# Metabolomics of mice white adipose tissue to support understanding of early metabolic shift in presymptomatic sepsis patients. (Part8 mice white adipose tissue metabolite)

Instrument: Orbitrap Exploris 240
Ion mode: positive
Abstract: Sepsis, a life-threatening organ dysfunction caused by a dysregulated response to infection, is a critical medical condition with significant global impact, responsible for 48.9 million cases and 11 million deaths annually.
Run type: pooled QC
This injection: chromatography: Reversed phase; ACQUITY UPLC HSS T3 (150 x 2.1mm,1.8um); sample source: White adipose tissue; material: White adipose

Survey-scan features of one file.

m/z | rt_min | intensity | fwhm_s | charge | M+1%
392.287 | 9.27 | 1.0e5 | 10 | - | -
193.122 | 9.27 | 8.5e4 | 12 | - | -
310.238 | 9.28 | 3.6e5 | 3 | - | -
215.201 | 9.28 | 1.6e5 | 3 | - | -
337.216 | 9.28 | 1.5e5 | 4 | - | -
645.967 | 9.28 | 1.4e5 | 10 | - | -
237.148 | 9.28 | 1.2e5 | 3 | - | -
363.311 | 9.29 | 8.5e5 | 4 | 1 | 17
503.205 | 9.29 | 4.5e5 | 4 | - | -
385.292 | 9.29 | 4.2e5 | 4 | - | -
655.512 | 9.29 | 2.2e5 | 6 | - | -
637.970 | 9.29 | 1.8e5 | 23 | - | -
394.353 | 9.29 | 1.8e5 | 4 | - | -
492.308 | 9.29 | 1.3e5 | 3 | - | -
181.086 | 9.29 | 1.2e5 | 3 | - | -
369.125 | 9.29 | 1.0e5 | 3 | - | -
233.190 | 9.30 | 3.6e5 | 4 | - | -
239.237 | 9.30 | 9.8e4 | 3 | - | -
373.306 | 9.32 | 7.3e5 | 4 | 1 | 19
272.258 | 9.32 | 7.7e4 | 5 | - | -
645.466 | 9.35 | 1.5e5 | 12 | - | -
214.216 | 9.35 | 1.4e5 | 10 | - | -
557.348 | 9.35 | 1.1e5 | 18 | - | -
438.379 | 9.36 | 1.1e5 | 8 | - | -
600.698 | 9.36 | 9.3e4 | 4 | - | -
137.096 | 9.36 | 8.2e4 | 5 | - | -
429.319 | 9.37 | 6.2e5 | 4 | 1 | 33
387.274 | 9.37 | 6.0e5 | 9 | 1 | 25
531.257 | 9.37 | 5.7e5 | 4 | - | -
87.077 | 9.37 | 2.3e5 | 44 | - | -
407.337 | 9.37 | 2.2e5 | 3 | - | -
661.312 | 9.37 | 9.3e4 | 5 | - | -
247.227 | 9.38 | 5.4e5 | 6 | - | -
542.324 | 9.38 | 2.3e5 | 3 | - | -
763.472 | 9.39 | 1.1e5 | 7 | - | -
287.149 | 9.39 | 9.0e4 | 5 | - | -
134.959 | 9.39 | 8.5e4 | 3 | - | -
115.039 | 9.40 | 1.8e5 | 24 | - | -
623.955 | 9.40 | 1.2e5 | 3 | - | -
189.112 | 9.40 | 8.9e4 | 6 | - | -
223.169 | 9.40 | 8.3e4 | 5 | - | -
253.216 | 9.41 | 2.2e5 | 8 | - | -
443.241 | 9.41 | 1.6e5 | 8 | - | -
285.279 | 9.41 | 1.3e5 | 7 | - | -
355.285 | 9.41 | 1.1e5 | 5 | - | -
405.285 | 9.42 | 8.3e5 | 4 | 1 | 22
402.338 | 9.42 | 5.4e5 | 10 | 1 | 28
407.294 | 9.42 | 2.6e5 | 10 | 1 | 43
741.458 | 9.42 | 1.7e5 | 8 | 2 | 86
293.173 | 9.42 | 1.6e5 | 3 | - | -
282.279 | 9.42 | 1.5e5 | 14 | - | -
421.310 | 9.42 | 1.5e5 | 11 | - | -
199.126 | 9.42 | 7.5e4 | 6 | - | -
267.268 | 9.43 | 4.3e5 | 11 | 1 | 30
271.190 | 9.43 | 3.7e5 | 4 | - | -
473.345 | 9.43 | 2.7e5 | 3 | - | -
288.217 | 9.43 | 2.4e5 | 3 | - | -
459.240 | 9.43 | 1.4e5 | 7 | - | -
413.251 | 9.43 | 1.4e5 | 3 | - | -
277.180 | 9.43 | 8.6e4 | 7 | - | -
267.195 | 9.43 | 8.3e4 | 5 | - | -
103.075 | 9.43 | 7.9e4 | 10 | - | -
385.312 | 9.44 | 1.6e5 | 8 | - | -
623.453 | 9.44 | 1.5e5 | 13 | - | -
97.101 | 9.44 | 1.3e5 | 16 | - | -
373.259 | 9.44 | 1.2e5 | 3 | - | -
121.101 | 9.44 | 1.0e5 | 9 | - | -
244.191 | 9.44 | 9.7e4 | 9 | - | -
344.226 | 9.46 | 4.0e5 | 8 | - | -
719.445 | 9.46 | 3.5e5 | 7 | 2 | 92
615.456 | 9.46 | 2.9e5 | 17 | - | -
416.354 | 9.46 | 2.3e5 | 11 | - | -
364.227 | 9.46 | 2.3e5 | 4 | - | -
401.342 | 9.46 | 1.3e5 | 11 | - | -
349.181 | 9.46 | 1.2e5 | 4 | - | -
697.433 | 9.47 | 4.5e5 | 5 | 2 | 64
393.309 | 9.47 | 2.0e5 | 4 | - | -
675.419 | 9.48 | 6.2e5 | 7 | 2 | 88
615.957 | 9.49 | 1.9e5 | 16 | - | -
214.217 | 9.49 | 1.3e5 | 3 | - | -
535.334 | 9.50 | 1.2e5 | 10 | - | -
513.322 | 9.51 | 1.3e5 | 10 | - | -
189.112 | 9.51 | 7.2e4 | 4 | - | -
704.515 | 9.52 | 1.3e5 | 3 | - | -
257.248 | 9.52 | 8.3e4 | 9 | - | -
537.535 | 9.52 | 7.6e4 | 6 | - | -
601.439 | 9.53 | 2.0e5 | 10 | 2 | 69
660.490 | 9.53 | 1.9e5 | 3 | - | -
99.044 | 9.53 | 7.5e4 | 3 | - | -
616.462 | 9.54 | 2.7e5 | 4 | - | -
572.437 | 9.54 | 2.3e5 | 4 | - | -
211.133 | 9.54 | 1.1e5 | 36 | - | -
193.970 | 9.54 | 7.8e4 | 5 | - | -
329.160 | 9.55 | 8.1e5 | 4 | 1 | 20
269.209 | 9.55 | 2.9e5 | 4 | - | -
361.222 | 9.55 | 2.9e5 | 4 | - | -
264.253 | 9.55 | 2.3e5 | 4 | - | -
409.329 | 9.55 | 1.4e5 | 19 | - | -
273.097 | 9.55 | 1.3e5 | 3 | - | -
364.834 | 9.55 | 1.0e5 | 45 | - | -
